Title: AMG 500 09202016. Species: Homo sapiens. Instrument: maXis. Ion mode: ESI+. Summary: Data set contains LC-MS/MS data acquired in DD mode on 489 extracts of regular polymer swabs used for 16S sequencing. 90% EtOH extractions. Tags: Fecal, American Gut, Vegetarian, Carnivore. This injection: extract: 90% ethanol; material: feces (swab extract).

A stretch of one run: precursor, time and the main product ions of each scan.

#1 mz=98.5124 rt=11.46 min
peak 77.005 240 | peak 82.067 48 | peak 87.004 925 | peak 96.010 999

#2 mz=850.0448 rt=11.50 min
peak 153.985 66 | peak 170.105 71 | peak 182.968 93 | peak 213.145 62 | peak 223.936 62 | peak 245.938 156 | peak 246.920 95 | peak 248.915 79 | peak 316.296 75 | peak 320.925 72 | peak 386.968 66 | peak 451.944 80 | peak 584.955 66 | peak 655.991 113 | peak 675.981 72 | peak 808.003 999 | peak 809.001 205 | peak 850.045 110

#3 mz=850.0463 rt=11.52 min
peak 131.084 57 | peak 159.125 57 | peak 164.995 57 | peak 231.894 67 | peak 245.938 147 | peak 246.921 169 | peak 248.920 57 | peak 319.923 61 | peak 361.307 76 | peak 370.972 63 | peak 452.971 98 | peak 509.064 58 | peak 543.965 61 | peak 675.981 86 | peak 678.964 70 | peak 808.002 999 | peak 809.006 207 | peak 850.047 115

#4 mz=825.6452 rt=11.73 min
peak 123.116 17 | peak 139.110 17 | peak 198.133 23 | peak 203.173 18 | peak 283.264 138 | peak 284.261 102 | peak 308.063 17 | peak 317.061 19 | peak 356.260 16 | peak 387.936 18 | peak 553.401 16 | peak 594.240 19 | peak 598.410 20 | peak 743.854 21 | peak 821.707 40 | peak 822.018 26 | peak 822.666 32 | peak 825.642 999

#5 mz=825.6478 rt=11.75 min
peak 109.096 15 | peak 136.120 17 | peak 211.931 19 | peak 237.813 18 | peak 283.266 125 | peak 284.263 87 | peak 299.936 20 | peak 312.291 34 | peak 357.110 16 | peak 388.250 18 | peak 430.713 16 | peak 525.361 16 | peak 569.400 18 | peak 570.427 14 | peak 821.678 23 | peak 822.023 14 | peak 822.682 35 | peak 825.644 999

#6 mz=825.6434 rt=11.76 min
peak 125.134 13 | peak 205.059 16 | peak 231.172 13 | peak 256.233 25 | peak 283.260 125 | peak 284.268 87 | peak 299.919 22 | peak 311.299 18 | peak 312.295 26 | peak 347.764 16 | peak 353.962 18 | peak 413.179 14 | peak 765.504 13 | peak 821.690 21 | peak 822.003 17 | peak 822.697 34 | peak 823.624 13 | peak 825.642 999

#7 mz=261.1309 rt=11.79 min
peak 236.878 110 | peak 241.225 30 | peak 261.130 999

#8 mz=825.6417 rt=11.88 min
peak 145.102 5 | peak 255.229 9 | peak 283.263 109 | peak 284.265 72 | peak 285.271 12 | peak 311.294 7 | peak 312.297 6 | peak 821.686 45 | peak 822.696 26 | peak 823.546 9 | peak 823.628 8 | peak 825.644 999

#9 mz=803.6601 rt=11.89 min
peak 255.233 98 | peak 283.263 999 | peak 284.268 196 | peak 311.294 104

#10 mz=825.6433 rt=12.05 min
peak 283.263 105 | peak 284.266 54 | peak 285.267 17 | peak 309.284 7 | peak 311.292 14 | peak 312.293 10 | peak 569.409 9 | peak 570.398 7 | peak 821.694 24 | peak 822.699 18 | peak 825.643 999

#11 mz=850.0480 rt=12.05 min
peak 212.914 65 | peak 243.949 49 | peak 245.934 55 | peak 246.919 90 | peak 283.259 55 | peak 297.277 41 | peak 309.279 106 | peak 563.969 65 | peak 655.968 49 | peak 675.983 127 | peak 676.973 42 | peak 808.002 999 | peak 808.988 80 | peak 810.007 64 | peak 846.720 41 | peak 850.044 107

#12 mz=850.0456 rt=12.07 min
peak 185.956 52 | peak 212.920 56 | peak 233.989 56 | peak 241.930 53 | peak 245.939 104 | peak 247.938 64 | peak 254.974 47 | peak 283.268 136 | peak 309.275 68 | peak 471.965 63 | peak 561.976 52 | peak 563.970 100 | peak 655.971 60 | peak 675.977 86 | peak 790.969 49 | peak 808.000 999 | peak 808.998 228 | peak 850.036 67

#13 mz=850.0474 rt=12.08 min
peak 183.958 48 | peak 245.935 65 | peak 246.925 43 | peak 248.915 66 | peak 283.263 45 | peak 299.925 44 | peak 309.275 69 | peak 319.934 73 | peak 523.965 42 | peak 563.968 43 | peak 675.981 121 | peak 693.995 44 | peak 807.923 46 | peak 808.002 999 | peak 808.996 154 | peak 850.046 125

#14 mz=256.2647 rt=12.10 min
peak 81.068 75 | peak 83.087 79 | peak 111.106 83 | peak 129.093 66 | peak 132.070 35 | peak 144.139 68 | peak 160.033 68 | peak 174.098 92 | peak 195.124 136 | peak 197.096 53 | peak 237.223 50 | peak 256.262 999

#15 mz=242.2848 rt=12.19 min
peak 85.112 88 | peak 140.035 46 | peak 171.122 114 | peak 240.298 36 | peak 242.281 999

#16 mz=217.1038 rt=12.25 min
peak 131.978 70 | peak 217.105 999

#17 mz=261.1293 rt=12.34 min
peak 107.054 54 | peak 164.114 74 | peak 206.120 67 | peak 215.136 76 | peak 258.131 51 | peak 259.118 116 | peak 261.129 999

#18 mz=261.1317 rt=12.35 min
peak 104.912 75 | peak 116.128 75 | peak 151.122 75 | peak 203.126 56 | peak 218.866 107 | peak 227.889 83 | peak 237.168 86 | peak 259.115 80 | peak 261.133 999

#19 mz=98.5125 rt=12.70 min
peak 87.005 939 | peak 88.007 180 | peak 88.023 105 | peak 90.947 94 | peak 95.009 50 | peak 96.010 999 | peak 97.010 540

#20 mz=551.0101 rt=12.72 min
peak 95.011 390 | peak 115.963 999 | peak 117.957 390 | peak 133.972 514 | peak 151.982 335 | peak 212.914 191 | peak 247.933 399 | peak 321.929 244 | peak 341.942 189 | peak 470.986 215 | peak 471.979 327 | peak 480.992 476 | peak 497.481 301 | peak 526.005 201 | peak 527.005 184 | peak 527.996 781 | peak 528.995 289 | peak 536.999 722

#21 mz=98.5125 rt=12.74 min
peak 78.000 56 | peak 86.006 161 | peak 87.005 999 | peak 88.003 171 | peak 90.948 60 | peak 91.000 94 | peak 94.898 92 | peak 96.009 326 | peak 96.044 56 | peak 97.010 242

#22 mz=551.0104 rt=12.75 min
peak 95.009 621 | peak 115.962 784 | peak 117.957 182 | peak 133.970 999 | peak 183.954 149 | peak 229.922 426 | peak 247.933 344 | peak 471.985 324 | peak 480.994 309 | peak 498.490 166 | peak 526.491 273 | peak 526.992 311 | peak 527.493 226 | peak 527.990 621 | peak 528.203 155 | peak 528.989 142 | peak 536.998 706 | peak 537.997 160

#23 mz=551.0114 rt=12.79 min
peak 95.010 223 | peak 115.962 999 | peak 117.958 267 | peak 133.971 790 | peak 135.971 136 | peak 232.921 270 | peak 245.938 163 | peak 246.921 173 | peak 247.933 530 | peak 248.917 135 | peak 250.915 182 | peak 471.986 227 | peak 480.996 310 | peak 481.976 160 | peak 527.987 221 | peak 528.491 184 | peak 536.999 612 | peak 538.004 157

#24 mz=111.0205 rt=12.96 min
peak 87.005 999 | peak 96.010 480 | peak 97.008 74 | peak 99.014 92 | peak 99.948 118 | peak 105.014 69

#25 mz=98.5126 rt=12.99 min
peak 78.000 232 | peak 87.003 528 | peak 88.007 122 | peak 90.948 50 | peak 93.029 60 | peak 95.017 64 | peak 96.010 999 | peak 97.012 168

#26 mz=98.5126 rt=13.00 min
peak 86.009 55 | peak 87.006 770 | peak 95.012 105 | peak 96.010 999
